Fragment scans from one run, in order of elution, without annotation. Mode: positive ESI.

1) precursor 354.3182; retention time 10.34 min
m/z 75.0262, Int. 66
m/z 95.0148, Int. 67
m/z 117.0736, Int. 88
m/z 131.0887, Int. 113
m/z 147.0822, Int. 95
m/z 313.2898, Int. 156
m/z 331.3022, Int. 912
m/z 332.3039, Int. 236
m/z 349.3150, Int. 138
m/z 354.3183, Int. 999

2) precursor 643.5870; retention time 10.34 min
m/z 121.0139, Int. 118
m/z 137.0070, Int. 139
m/z 153.0012, Int. 142
m/z 155.0173, Int. 163
m/z 171.0140, Int. 513
m/z 391.3058, Int. 348
m/z 392.3125, Int. 72
m/z 641.4353, Int. 153
m/z 641.9333, Int. 168
m/z 643.5875, Int. 999

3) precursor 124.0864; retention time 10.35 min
m/z 115.9615, Int. 65
m/z 116.9715, Int. 73
m/z 124.0850, Int. 999

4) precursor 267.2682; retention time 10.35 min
m/z 95.0843, Int. 99
m/z 111.1170, Int. 88
m/z 203.1402, Int. 71
m/z 212.1473, Int. 420
m/z 221.1183, Int. 68
m/z 221.1483, Int. 999
m/z 222.1534, Int. 92
m/z 233.1615, Int. 185
m/z 235.1598, Int. 112
m/z 243.2371, Int. 68

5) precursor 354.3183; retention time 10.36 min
m/z 75.0252, Int. 74
m/z 95.0161, Int. 78
m/z 117.0738, Int. 98
m/z 131.0871, Int. 67
m/z 147.0837, Int. 97
m/z 313.2917, Int. 157
m/z 331.3016, Int. 603
m/z 332.3048, Int. 139
m/z 349.3104, Int. 148
m/z 354.3186, Int. 999

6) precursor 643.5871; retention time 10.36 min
m/z 137.0084, Int. 110
m/z 153.0027, Int. 85
m/z 155.0188, Int. 225
m/z 171.0146, Int. 478
m/z 391.3044, Int. 361
m/z 640.4158, Int. 88
m/z 640.9362, Int. 90
m/z 641.4306, Int. 141
m/z 641.9393, Int. 142
m/z 643.5903, Int. 999

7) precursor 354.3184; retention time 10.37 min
m/z 77.0043, Int. 42
m/z 95.0166, Int. 65
m/z 117.0730, Int. 120
m/z 131.0889, Int. 86
m/z 147.0824, Int. 56
m/z 313.2883, Int. 120
m/z 331.3022, Int. 825
m/z 332.3049, Int. 235
m/z 349.3175, Int. 78
m/z 354.3171, Int. 999

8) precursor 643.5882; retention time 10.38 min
m/z 137.0076, Int. 229
m/z 153.0025, Int. 216
m/z 155.0183, Int. 227
m/z 171.0141, Int. 681
m/z 172.0130, Int. 131
m/z 391.3056, Int. 572
m/z 392.3095, Int. 181
m/z 640.4279, Int. 258
m/z 641.4329, Int. 221
m/z 643.5887, Int. 999

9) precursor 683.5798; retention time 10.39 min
m/z 353.2843, Int. 999
m/z 354.2853, Int. 215
m/z 355.2810, Int. 80
m/z 359.2831, Int. 66
m/z 359.7806, Int. 58
m/z 368.2864, Int. 158
m/z 368.7895, Int. 54
m/z 515.4265, Int. 198
m/z 515.9248, Int. 171
m/z 516.4268, Int. 122

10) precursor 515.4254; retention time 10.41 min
m/z 221.1508, Int. 190
m/z 350.2699, Int. 180
m/z 359.2776, Int. 241
m/z 359.7912, Int. 192
m/z 360.2833, Int. 221
m/z 368.2867, Int. 668
m/z 368.7879, Int. 287
m/z 369.2963, Int. 134
m/z 513.3593, Int. 214
m/z 515.4269, Int. 999

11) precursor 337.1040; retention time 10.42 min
m/z 162.0610, Int. 120
m/z 164.1103, Int. 129
m/z 184.0921, Int. 120
m/z 205.0778, Int. 166
m/z 224.0656, Int. 133
m/z 254.8672, Int. 129
m/z 289.2049, Int. 104
m/z 321.3134, Int. 129
m/z 335.2131, Int. 195
m/z 337.1084, Int. 999

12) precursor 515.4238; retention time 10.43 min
m/z 199.0408, Int. 181
m/z 331.1471, Int. 169
m/z 350.2788, Int. 290
m/z 359.2843, Int. 375
m/z 359.7097, Int. 165
m/z 359.7883, Int. 214
m/z 368.2856, Int. 999
m/z 368.7870, Int. 362
m/z 513.3524, Int. 181
m/z 515.4257, Int. 870

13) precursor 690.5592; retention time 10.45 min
m/z 281.0151, Int. 106
m/z 331.3037, Int. 163
m/z 522.9152, Int. 184
m/z 523.4136, Int. 416
m/z 523.9158, Int. 220
m/z 524.4105, Int. 999
m/z 524.9125, Int. 566
m/z 525.4177, Int. 594
m/z 525.9052, Int. 199
m/z 526.4139, Int. 263

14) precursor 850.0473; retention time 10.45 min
m/z 245.9394, Int. 62
m/z 359.2835, Int. 69
m/z 368.2855, Int. 127
m/z 368.7878, Int. 78
m/z 515.9224, Int. 87
m/z 516.4241, Int. 131
m/z 808.0041, Int. 999
m/z 809.0063, Int. 211
m/z 847.5807, Int. 60
m/z 850.0471, Int. 318

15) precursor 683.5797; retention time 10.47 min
m/z 353.2849, Int. 999
m/z 354.2856, Int. 254
m/z 355.2864, Int. 42
m/z 368.2856, Int. 77
m/z 515.4305, Int. 153
m/z 515.9246, Int. 161
m/z 516.4293, Int. 105

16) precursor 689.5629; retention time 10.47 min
m/z 331.3038, Int. 318
m/z 354.2916, Int. 360
m/z 356.2910, Int. 214
m/z 522.9038, Int. 371
m/z 523.4106, Int. 459
m/z 523.9128, Int. 346
m/z 524.4109, Int. 999
m/z 524.9089, Int. 661
m/z 525.4122, Int. 352
m/z 526.4054, Int. 301

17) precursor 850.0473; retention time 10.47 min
m/z 359.2830, Int. 95
m/z 368.2855, Int. 195
m/z 368.7861, Int. 100
m/z 515.4208, Int. 71
m/z 516.4276, Int. 80
m/z 523.4150, Int. 60
m/z 563.9724, Int. 97
m/z 808.0003, Int. 999
m/z 809.0172, Int. 122
m/z 850.0416, Int. 178

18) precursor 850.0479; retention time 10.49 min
m/z 299.9210, Int. 79
m/z 319.9339, Int. 68
m/z 359.2795, Int. 190
m/z 368.2890, Int. 145
m/z 368.7914, Int. 72
m/z 369.2909, Int. 70
m/z 515.9359, Int. 93
m/z 807.9991, Int. 999
m/z 808.9938, Int. 176
m/z 850.0491, Int. 315

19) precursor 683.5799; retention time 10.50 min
m/z 353.2845, Int. 999
m/z 354.2864, Int. 221
m/z 355.2844, Int. 56
m/z 359.2821, Int. 46
m/z 368.2844, Int. 134
m/z 368.7921, Int. 46
m/z 515.4259, Int. 147
m/z 515.9239, Int. 128
m/z 516.4271, Int. 101
m/z 523.4131, Int. 45

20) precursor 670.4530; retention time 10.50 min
m/z 117.0904, Int. 98
m/z 171.0150, Int. 103
m/z 391.3080, Int. 42
m/z 507.4311, Int. 38
m/z 644.5908, Int. 59
m/z 659.4703, Int. 70
m/z 667.9623, Int. 88
m/z 667.9922, Int. 80
m/z 668.4817, Int. 117
m/z 670.4550, Int. 999

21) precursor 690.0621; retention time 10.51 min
m/z 331.3053, Int. 420
m/z 522.9206, Int. 184
m/z 523.4130, Int. 398
m/z 523.9169, Int. 547
m/z 524.4116, Int. 999
m/z 524.9120, Int. 866
m/z 525.4137, Int. 830
m/z 525.9095, Int. 329
m/z 526.4113, Int. 349
m/z 687.4485, Int. 255

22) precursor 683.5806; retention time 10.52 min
m/z 353.2835, Int. 999
m/z 354.2856, Int. 166
m/z 355.2834, Int. 56
m/z 359.2819, Int. 46
m/z 368.2872, Int. 64
m/z 515.4223, Int. 114
m/z 515.9262, Int. 113
m/z 516.4281, Int. 112

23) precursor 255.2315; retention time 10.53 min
m/z 77.0097, Int. 247
m/z 116.9733, Int. 229
m/z 170.0861, Int. 142
m/z 212.1432, Int. 151
m/z 221.1446, Int. 179
m/z 221.8880, Int. 156
m/z 231.1378, Int. 316
m/z 245.1441, Int. 151
m/z 251.9105, Int. 266
m/z 255.2340, Int. 999

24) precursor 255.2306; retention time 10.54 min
m/z 85.0645, Int. 96
m/z 87.0417, Int. 124
m/z 123.0039, Int. 117
m/z 165.9453, Int. 100
m/z 183.9643, Int. 100
m/z 193.0545, Int. 110
m/z 221.1476, Int. 117
m/z 231.9514, Int. 106
m/z 233.9000, Int. 141
m/z 255.2321, Int. 999

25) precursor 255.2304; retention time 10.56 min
m/z 85.1041, Int. 164
m/z 95.0161, Int. 263
m/z 116.9763, Int. 200
m/z 171.9894, Int. 209
m/z 205.9678, Int. 145
m/z 221.0951, Int. 164
m/z 221.1541, Int. 218
m/z 222.9722, Int. 150
m/z 246.9125, Int. 145
m/z 255.2308, Int. 999

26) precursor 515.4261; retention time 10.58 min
m/z 212.1449, Int. 323
m/z 221.1451, Int. 441
m/z 351.2791, Int. 244
m/z 359.2798, Int. 999
m/z 359.7851, Int. 615
m/z 368.2875, Int. 912
m/z 368.7898, Int. 667
m/z 472.2258, Int. 249
m/z 513.3560, Int. 619
m/z 515.4226, Int. 746

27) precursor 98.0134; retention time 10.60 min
m/z 87.0036, Int. 687
m/z 88.0059, Int. 645
m/z 95.0143, Int. 396
m/z 98.0124, Int. 999

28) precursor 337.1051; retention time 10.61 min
m/z 93.0702, Int. 52
m/z 238.0465, Int. 55
m/z 239.9019, Int. 70
m/z 252.9476, Int. 74
m/z 304.3760, Int. 55
m/z 319.3010, Int. 74
m/z 335.0353, Int. 61
m/z 335.2204, Int. 225
m/z 335.2962, Int. 77
m/z 337.1037, Int. 999

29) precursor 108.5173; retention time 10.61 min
m/z 81.0216, Int. 75
m/z 98.0145, Int. 999
m/z 100.0132, Int. 220
m/z 105.0162, Int. 170

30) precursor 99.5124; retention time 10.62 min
m/z 87.0032, Int. 140
m/z 87.8753, Int. 150
m/z 87.9154, Int. 150
m/z 88.0056, Int. 330
m/z 96.0098, Int. 500
m/z 97.0106, Int. 999

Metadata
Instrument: maXis
Run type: blank
Data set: CalTech murine model autism study
Tags: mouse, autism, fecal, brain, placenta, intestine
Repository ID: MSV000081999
